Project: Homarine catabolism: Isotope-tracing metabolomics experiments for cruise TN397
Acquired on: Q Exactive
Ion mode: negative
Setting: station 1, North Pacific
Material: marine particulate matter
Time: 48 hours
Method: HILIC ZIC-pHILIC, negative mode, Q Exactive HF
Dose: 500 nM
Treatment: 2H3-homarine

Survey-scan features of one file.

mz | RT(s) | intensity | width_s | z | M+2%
180.077 | 1107 | 4.9e4 | 19 | - | -
121.040 | 1108 | 2.4e5 | 94 | - | -
120.019 | 1108 | 1.1e5 | 15 | - | -
191.057 | 1108 | 8.3e4 | 7 | - | -
230.105 | 1108 | 4.8e4 | 35 | - | -
272.924 | 1108 | 4.3e4 | 14 | - | -
137.071 | 1108 | 3.9e4 | 9 | - | -
210.078 | 1109 | 7.0e4 | 25 | - | -
82.960 | 1109 | 5.2e4 | 53 | - | -
149.054 | 1110 | 6.0e4 | 11 | - | -
116.927 | 1111 | 4.0e5 | 38 | - | -
61.027 | 1113 | 1.0e5 | 44 | - | -
170.046 | 1113 | 4.1e4 | 6 | - | -
126.019 | 1113 | 4.0e4 | 14 | - | -
121.040 | 1114 | 2.3e5 | 24 | - | -
137.035 | 1114 | 1.8e5 | 63 | - | -
119.035 | 1114 | 5.4e4 | 49 | - | -
61.001 | 1114 | 2.5e5 | 17 | - | -
89.013 | 1114 | 1.4e5 | 19 | - | -
143.035 | 1114 | 5.5e4 | 20 | - | -
196.062 | 1114 | 5.4e4 | 16 | - | -
118.004 | 1116 | 4.2e4 | 21 | - | -
61.037 | 1117 | 7.1e4 | 36 | - | -
263.912 | 1117 | 4.8e4 | 11 | - | -
61.017 | 1118 | 4.7e5 | 15 | - | -
113.023 | 1118 | 4.5e4 | 12 | - | -
135.019 | 1120 | 5.9e4 | 66 | - | -
88.039 | 1120 | 4.3e4 | 9 | - | -
122.035 | 1121 | 5.4e5 | 48 | 1 | -
76.987 | 1121 | 3.8e5 | 4 | - | -
190.073 | 1121 | 1.2e5 | 18 | - | -
225.089 | 1121 | 5.4e4 | 38 | - | -
121.059 | 1121 | 4.8e4 | 9 | - | -
96.019 | 1121 | 4.8e4 | 44 | - | -
125.071 | 1121 | 4.2e4 | 46 | - | -
207.953 | 1121 | 4.0e4 | 23 | - | -
80.024 | 1121 | 3.9e4 | 24 | - | -
110.043 | 1122 | 1.3e5 | 9 | - | -
93.045 | 1122 | 6.0e4 | 56 | - | -
228.070 | 1122 | 4.7e4 | 15 | - | -
93.020 | 1122 | 4.7e4 | 21 | - | -
147.055 | 1123 | 5.8e4 | 20 | - | -
167.057 | 1123 | 4.2e4 | 15 | - | -
143.107 | 1124 | 1.4e5 | 193 | - | -
211.912 | 1124 | 5.5e4 | 23 | - | -
61.969 | 1124 | 4.9e4 | 15 | - | -
172.007 | 1124 | 3.9e4 | 11 | - | -
138.931 | 1125 | 1.4e5 | 12 | - | -
214.081 | 1125 | 7.4e4 | 49 | - | -
93.028 | 1125 | 4.9e4 | 74 | - | -
117.045 | 1126 | 5.0e4 | 73 | - | -
132.039 | 1126 | 4.0e4 | 6 | - | -
204.088 | 1127 | 6.1e4 | 43 | - | -
108.044 | 1127 | 5.2e4 | 98 | - | -
136.014 | 1127 | 4.1e4 | 20 | - | -
203.057 | 1127 | 4.0e4 | 25 | - | -
82.048 | 1127 | 3.9e4 | 19 | - | -
78.958 | 1127 | 1.1e5 | 14 | - | -
158.924 | 1128 | 4.1e5 | 12 | - | -
155.045 | 1128 | 3.9e4 | 18 | - | -
107.037 | 1129 | 6.1e4 | 5 | - | -
260.861 | 1129 | 5.6e4 | 10 | - | -
159.030 | 1129 | 5.5e4 | 20 | - | -
83.993 | 1129 | 5.3e4 | 18 | - | -
144.974 | 1129 | 4.5e4 | 9 | - | -
158.035 | 1130 | 5.5e4 | 77 | - | -
61.001 | 1131 | 4.0e5 | 6 | - | -
98.955 | 1132 | 2.5e5 | 5 | - | -
136.939 | 1132 | 2.3e5 | 5 | - | -
134.894 | 1132 | 1.3e5 | 4 | - | -
85.040 | 1135 | 6.0e4 | 73 | - | -
97.003 | 1135 | 4.8e4 | 36 | - | -
117.020 | 1136 | 7.4e4 | 24 | - | -
199.062 | 1136 | 4.0e4 | 7 | - | -
228.070 | 1139 | 4.5e4 | 30 | - | -
94.029 | 1141 | 1.5e5 | 59 | - | -
155.035 | 1141 | 6.0e4 | 30 | - | -
146.054 | 1141 | 5.4e4 | 35 | - | -
119.035 | 1141 | 4.1e4 | 16 | - | -
196.062 | 1141 | 3.9e4 | 8 | - | -
93.000 | 1142 | 5.1e4 | 45 | - | -
93.045 | 1142 | 4.6e4 | 8 | - | -
176.057 | 1142 | 4.3e4 | 32 | - | -
83.993 | 1143 | 4.7e4 | 6 | - | -
61.222 | 1143 | 4.6e4 | 8 | - | -
134.981 | 1145 | 1.8e5 | 61 | - | -
213.074 | 1145 | 7.0e4 | 10 | - | -
116.927 | 1146 | 3.3e5 | 79 | - | -
82.960 | 1146 | 5.1e4 | 51 | - | -
256.946 | 1146 | 5.0e4 | 23 | - | -
141.030 | 1147 | 4.8e4 | 6 | - | -
177.041 | 1148 | 4.6e4 | 20 | - | -
84.044 | 1148 | 4.5e4 | 6 | - | -
99.055 | 1148 | 4.3e4 | 23 | - | -
204.089 | 1149 | 5.1e4 | 35 | - | -
205.159 | 1149 | 4.4e4 | 19 | - | -
227.058 | 1149 | 3.9e4 | 6 | - | -
61.036 | 1150 | 9.7e4 | 23 | - | -
226.886 | 1150 | 4.1e4 | 5 | - | -
158.035 | 1151 | 4.0e4 | 20 | - | -
